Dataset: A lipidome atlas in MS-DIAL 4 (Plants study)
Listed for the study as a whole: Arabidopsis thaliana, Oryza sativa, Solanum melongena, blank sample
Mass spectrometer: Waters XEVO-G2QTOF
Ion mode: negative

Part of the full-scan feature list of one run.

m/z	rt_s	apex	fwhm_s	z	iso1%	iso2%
187.8626	11	3.4e2	3	-	-	-
239.9494	11	3.0e2	1	-	-	-
322.7126	11	3.8e2	3	-	-	-
129.9360	11	3.0e2	1	-	-	-
313.9652	11	3.0e2	2	-	-	-
124.0510	11	2.5e2	2	-	-	-
146.9322	11	5.4e2	2	-	-	-
322.7166	11	4.0e2	3	-	-	-
135.9002	11	2.9e2	3	-	-	-
257.8200	11	6.6e2	7	-	-	-
210.9492	11	4.1e2	4	-	-	-
101.9316	11	2.6e2	1	-	-	-
187.9414	12	3.3e2	3	-	-	-
205.8408	12	4.2e2	4	-	-	-
145.9300	12	3.9e2	4	-	-	-
187.8579	12	3.8e2	2	-	-	-
231.9283	12	3.3e2	2	-	-	-
221.8434	13	6.8e2	5	-	-	-
206.9719	13	5.7e2	1	-	-	-
255.8194	13	4.2e2	2	-	-	-
249.9789	13	2.9e2	3	-	-	-
102.9486	13	2.7e2	3	-	-	-
217.8679	13	2.4e2	2	-	-	-
178.9783	13	4.8e2	3	-	-	-
142.8818	13	3.2e2	2	-	-	-
112.9985	13	2.4e2	4	-	-	-
172.9929	14	3.6e2	1	-	-	-
129.9733	14	3.9e2	3	-	-	-
148.0507	14	2.5e2	2	-	-	-
145.9489	14	8.0e2	4	-	-	-
928.5058	14	6.3e2	2	-	-	-
952.4929	14	3.3e2	2	-	-	-
471.0694	14	2.7e2	1	-	-	-
225.0679	14	2.6e2	2	-	-	-
929.4878	15	6.0e2	3	1	36	-
129.9774	15	4.5e2	2	-	-	-
447.1512	15	3.0e2	5	-	-	-
277.9206	15	7.1e2	2	-	-	-
114.9879	15	6.0e2	4	-	-	-
404.1107	15	2.9e2	3	-	-	-
179.0534	15	6.9e2	5	-	-	-
144.8815	15	4.9e2	3	-	-	-
431.1869	15	3.8e2	5	-	-	-
159.9777	15	3.5e2	7	-	-	-
385.1137	16	7.1e2	4	-	-	-
179.0578	16	6.2e2	3	-	-	-
182.9679	16	5.2e2	5	-	-	-
101.0230	16	3.0e2	5	-	-	-
160.9739	16	3.0e2	4	-	-	-
249.1264	17	6.1e2	5	-	-	-
174.9564	17	5.5e2	6	-	-	-
373.1427	17	5.2e2	2	-	-	-
220.0607	17	4.1e2	4	-	-	-
328.1221	17	3.5e2	4	-	-	-
470.2345	17	3.0e2	3	-	-	-
611.1534	17	2.6e2	5	-	-	-
491.1330	17	2.5e2	5	-	-	-
147.0286	17	2.4e2	3	-	-	-
447.0944	18	7.0e2	6	-	-	-
175.0255	18	7.0e2	4	-	-	-
433.2109	18	6.1e2	6	-	-	-
571.1227	18	3.2e2	4	-	-	-
337.0969	19	3.5e2	7	-	-	-
693.2090	19	2.7e2	3	-	-	-
543.1023	19	5.1e2	3	-	-	-
337.0899	19	3.8e2	5	-	-	-
146.9387	20	3.0e2	4	-	-	-
639.1596	20	2.7e2	6	-	-	-
191.0184	20	5.5e2	2	-	-	-
179.0348	20	4.2e2	1	-	-	-
675.2622	20	2.5e2	3	-	-	-
463.0868	20	5.6e2	8	-	-	-
157.0492	20	4.6e2	3	-	-	-
479.9456	21	3.1e2	4	-	-	-
647.1220	21	3.1e2	2	-	-	-
138.0220	21	2.9e2	2	-	-	-
145.9306	22	2.7e2	2	-	-	-
369.0843	22	6.9e2	5	-	-	-
453.0181	22	4.8e2	2	-	-	-
144.8794	22	2.5e2	2	-	-	-
661.1186	22	2.5e2	2	-	-	-
369.0778	22	5.4e2	3	-	-	-
407.0083	22	3.9e2	2	-	-	-
479.9536	22	3.9e2	2	-	-	-
229.8756	22	3.5e2	1	-	-	-
134.0334	22	3.2e2	3	-	-	-
308.0911	22	3.1e2	2	-	-	-
320.7195	22	2.9e2	3	-	-	-
174.9582	23	2.5e2	2	-	-	-
221.8453	23	5.8e2	3	-	-	-
101.9348	23	4.7e2	6	-	-	-
136.0502	23	3.5e2	2	-	-	-
145.9255	23	3.4e2	1	-	-	-
219.8442	23	5.6e2	3	-	-	-
355.0914	23	3.8e2	2	-	-	-
477.9479	23	7.4e2	2	-	-	-
453.0114	23	4.0e2	2	-	-	-
255.8250	23	3.8e2	2	-	-	-
406.0034	23	2.8e2	3	-	-	-
144.8797	24	2.8e2	3	-	-	-
112.9850	24	2.8e2	3	-	-	-
145.9328	25	6.4e2	1	-	-	-
239.9016	25	5.5e2	2	-	-	-
180.9236	25	4.9e2	1	-	-	-
341.0474	25	3.9e2	4	-	-	-
182.9240	25	5.3e2	2	-	-	-
134.8628	25	4.0e2	2	-	-	-
180.8979	25	3.9e2	2	-	-	-
190.9272	25	7.8e2	2	-	-	-
336.8576	25	3.1e2	2	-	-	-
180.9757	25	3.0e2	2	-	-	-
160.9524	25	2.8e2	3	-	-	-
125.8708	25	2.6e2	3	-	-	-
256.9536	25	5.2e2	5	-	-	-
187.9406	25	4.9e2	3	-	-	-
313.9665	26	4.6e2	1	-	-	-
323.9982	26	4.0e2	1	-	-	-
135.9013	26	3.6e2	4	-	-	-
231.9308	26	3.7e2	2	-	-	-
303.9387	26	2.6e2	2	-	-	-
255.8224	28	5.2e2	2	-	-	-
477.9485	28	4.7e2	1	-	-	-
479.9513	28	3.4e2	4	-	-	-
162.8383	28	3.2e2	4	-	-	-
299.0059	28	2.6e2	2	-	-	-
223.8361	29	3.7e2	2	-	-	-
329.2317	29	4.7e2	4	-	-	-
477.9621	29	4.2e2	2	-	-	-
129.9364	29	3.3e2	7	-	-	-
257.8198	29	5.6e2	3	-	-	-
101.9339	29	3.6e2	4	-	-	-
352.0766	30	7.2e2	5	-	-	-
475.9377	30	2.7e2	3	-	-	-
452.0024	30	2.7e2	4	-	-	-
159.9787	30	3.9e2	4	-	-	-
136.0554	30	2.6e2	2	-	-	-
625.1418	30	3.8e2	7	-	-	-
123.0580	31	3.5e2	3	-	-	-
255.8242	31	6.6e2	3	-	-	-
320.7149	31	4.1e2	4	-	-	-
145.9319	31	2.6e2	3	-	-	-
207.8361	31	2.5e2	2	-	-	-
142.8828	31	2.9e2	3	-	-	-
134.8950	31	2.5e2	2	-	-	-
329.2388	32	3.1e2	2	-	-	-
146.9373	32	4.1e2	2	-	-	-
116.9283	32	3.0e2	5	-	-	-
369.0761	33	4.0e2	4	-	-	-
197.8032	33	2.6e2	3	-	-	-
116.9255	33	2.6e2	3	-	-	-
137.0107	33	3.5e2	4	-	-	-
261.8949	33	3.2e2	5	-	-	-
263.8907	34	2.6e2	2	-	-	-
352.0730	34	4.8e2	3	-	-	-
178.9748	34	3.6e2	2	-	-	-
136.0467	34	4.1e2	2	-	-	-
221.8444	35	6.4e2	2	-	-	-
256.9544	35	4.3e2	5	-	-	-
146.9663	35	2.8e2	3	-	-	-
162.8368	35	2.8e2	3	-	-	-
249.9809	35	2.5e2	3	-	-	-
257.8205	36	5.4e2	4	-	-	-
145.9282	36	4.1e2	4	-	-	-
355.0907	36	2.6e2	4	-	-	-
206.9712	36	6.0e2	7	-	-	-
134.0362	36	2.9e2	3	-	-	-
352.0804	37	4.7e2	3	-	-	-
110.0420	37	2.7e2	1	-	-	-
341.0485	37	3.5e2	3	-	-	-
261.8929	37	3.5e2	2	-	-	-
136.0541	37	3.0e2	3	-	-	-
235.9327	37	2.4e2	2	-	-	-
477.9460	38	4.6e2	2	-	-	-
106.0413	38	2.6e2	2	-	-	-
256.9536	38	5.1e2	1	-	-	-
322.7209	38	3.0e2	2	-	-	-
101.9340	39	3.6e2	4	-	-	-
341.0518	39	3.3e2	3	-	-	-
352.0786	39	5.0e2	3	-	-	-
215.8711	39	4.0e2	4	-	-	-
303.9371	39	4.9e2	2	-	-	-
229.8723	39	3.2e2	3	-	-	-
206.9687	40	4.3e2	3	-	-	-
320.7181	40	3.5e2	3	-	-	-
191.0538	40	4.5e2	2	-	-	-
210.9490	40	4.4e2	3	-	-	-
148.0509	40	2.4e2	2	-	-	-
259.8197	40	2.5e2	2	-	-	-
255.8257	41	6.3e2	2	-	-	-
115.9202	41	4.5e2	2	-	-	-
205.8391	41	2.8e2	2	-	-	-
206.9721	41	5.6e2	5	-	-	-
320.7124	41	3.3e2	2	-	-	-
159.9797	41	2.5e2	1	-	-	-
146.9397	42	2.9e2	3	-	-	-
239.9004	42	2.6e2	3	-	-	-
101.9392	42	3.5e2	4	-	-	-
249.9769	42	3.3e2	3	-	-	-
134.0348	43	2.7e2	6	-	-	-
354.0992	43	2.5e2	2	-	-	-
